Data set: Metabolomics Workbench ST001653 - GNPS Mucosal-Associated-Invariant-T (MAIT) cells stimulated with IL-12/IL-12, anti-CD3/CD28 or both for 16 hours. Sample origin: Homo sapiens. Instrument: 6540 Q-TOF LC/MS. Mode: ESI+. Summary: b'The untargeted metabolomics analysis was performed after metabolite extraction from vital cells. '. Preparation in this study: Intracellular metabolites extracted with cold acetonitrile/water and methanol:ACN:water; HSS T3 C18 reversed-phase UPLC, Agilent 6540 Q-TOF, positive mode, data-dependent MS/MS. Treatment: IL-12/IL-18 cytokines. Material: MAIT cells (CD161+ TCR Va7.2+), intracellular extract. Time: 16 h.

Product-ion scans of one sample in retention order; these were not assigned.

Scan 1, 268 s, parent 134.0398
M/Z & Relative intensity \\
84.958 & 256 \\
86.018 & 682 \\
86.042 & 68 \\
86.059 & 26 \\
92.899 & 999 \\
92.938 & 25 \\
93.012 & 167 \\
93.083 & 90 \\
97.968 & 53 \\
118.919 & 189 \\
119.035 & 90 \\

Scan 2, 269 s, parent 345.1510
M/Z & Relative intensity \\
128.896 & 302 \\
128.951 & 32 \\
136.060 & 999 \\
136.119 & 32 \\
175.975 & 303 \\
227.268 & 23 \\
236.959 & 280 \\
237.000 & 32 \\
251.725 & 88 \\
283.880 & 241 \\
285.848 & 230 \\
291.990 & 260 \\
292.024 & 39 \\
303.855 & 35 \\
320.337 & 44 \\
322.878 & 42 \\
324.255 & 69 \\
328.191 & 271 \\
329.744 & 334 \\
342.849 & 31 \\
345.148 & 306 \\

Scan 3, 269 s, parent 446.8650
M/Z & Relative intensity \\
61.039 & 878 \\
61.060 & 113 \\
61.084 & 53 \\
97.029 & 999 \\
97.072 & 96 \\
135.055 & 761 \\
135.078 & 132 \\
135.098 & 53 \\
151.193 & 308 \\
176.063 & 142 \\
297.893 & 339 \\
314.847 & 183 \\
335.948 & 591 \\
335.985 & 80 \\
343.751 & 243 \\
380.341 & 391 \\
406.798 & 54 \\
412.824 & 246 \\
431.824 & 174 \\

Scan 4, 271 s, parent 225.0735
M/Z & Relative intensity \\
90.978 & 305 \\
110.094 & 301 \\
118.923 & 334 \\
119.875 & 766 \\
140.956 & 999 \\
141.008 & 66 \\
178.782 & 47 \\
186.823 & 101 \\

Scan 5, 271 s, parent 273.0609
M/Z & Relative intensity \\
71.892 & 71 \\
71.904 & 129 \\
80.011 & 326 \\
128.015 & 235 \\
130.050 & 733 \\
130.079 & 97 \\
137.055 & 999 \\
190.994 & 117 \\
200.241 & 108 \\
267.197 & 270 \\

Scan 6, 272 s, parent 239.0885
M/Z & Relative intensity \\
85.964 & 841 \\
85.990 & 82 \\
97.976 & 96 \\
108.992 & 167 \\
124.940 & 969 \\
124.989 & 56 \\
153.089 & 577 \\
156.866 & 824 \\
178.070 & 942 \\
193.138 & 128 \\
194.909 & 999 \\

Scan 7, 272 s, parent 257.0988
M/Z & Relative intensity \\
95.058 & 662 \\
95.085 & 58 \\
106.960 & 46 \\
126.908 & 33 \\
137.960 & 200 \\
138.006 & 460 \\
143.053 & 225 \\
198.928 & 686 \\
198.984 & 33 \\
200.933 & 751 \\
209.867 & 351 \\
212.918 & 999 \\
220.879 & 317 \\
241.936 & 932 \\
241.983 & 86 \\
242.019 & 34 \\

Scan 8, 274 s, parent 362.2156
M/Z & Relative intensity \\
80.946 & 250 \\
81.068 & 926 \\
84.958 & 626 \\
84.990 & 34 \\
87.100 & 646 \\
97.028 & 999 \\
97.071 & 43 \\
100.955 & 348 \\
136.060 & 364 \\
144.062 & 291 \\
184.856 & 856 \\
184.929 & 53 \\
184.957 & 28 \\
191.912 & 137 \\
193.930 & 537 \\
201.119 & 326 \\
203.054 & 479 \\
203.112 & 24 \\
225.010 & 460 \\
244.892 & 37 \\
256.787 & 424 \\
262.125 & 63 \\
273.886 & 636 \\
275.778 & 606 \\
275.854 & 63 \\
287.825 & 95 \\
314.918 & 81 \\
318.864 & 86 \\
325.790 & 193 \\
325.835 & 767 \\
330.057 & 597 \\
330.098 & 48 \\
362.213 & 397 \\

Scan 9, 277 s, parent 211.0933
M/Z & Relative intensity \\
96.960 & 999 \\
97.011 & 26 \\
104.955 & 60 \\
109.090 & 46 \\
122.967 & 102 \\
124.957 & 321 \\
125.006 & 27 \\
131.931 & 65 \\
136.058 & 94 \\
137.866 & 553 \\
137.883 & 265 \\
137.917 & 45 \\
139.962 & 485 \\
140.960 & 299 \\
141.021 & 26 \\
152.978 & 84 \\

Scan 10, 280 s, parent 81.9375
M/Z & Relative intensity \\
60.040 & 106 \\
79.941 & 359 \\
79.957 & 56 \\
81.938 & 999 \\

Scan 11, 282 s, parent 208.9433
M/Z & Relative intensity \\
84.957 & 293 \\
97.990 & 521 \\
109.099 & 703 \\
109.126 & 125 \\
122.970 & 999 \\
123.019 & 46 \\
164.893 & 519 \\
164.936 & 47 \\
192.081 & 130 \\

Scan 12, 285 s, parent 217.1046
M/Z & Relative intensity \\
78.950 & 999 \\
80.947 & 650 \\
90.947 & 706 \\
126.149 & 80 \\
131.057 & 442 \\
134.936 & 77 \\
136.923 & 950 \\
141.865 & 90 \\
144.112 & 165 \\
154.020 & 318 \\
155.069 & 237 \\
155.103 & 131 \\
155.805 & 267 \\
155.830 & 35 \\
198.929 & 621 \\
199.928 & 818 \\
199.971 & 72 \\
199.982 & 37 \\
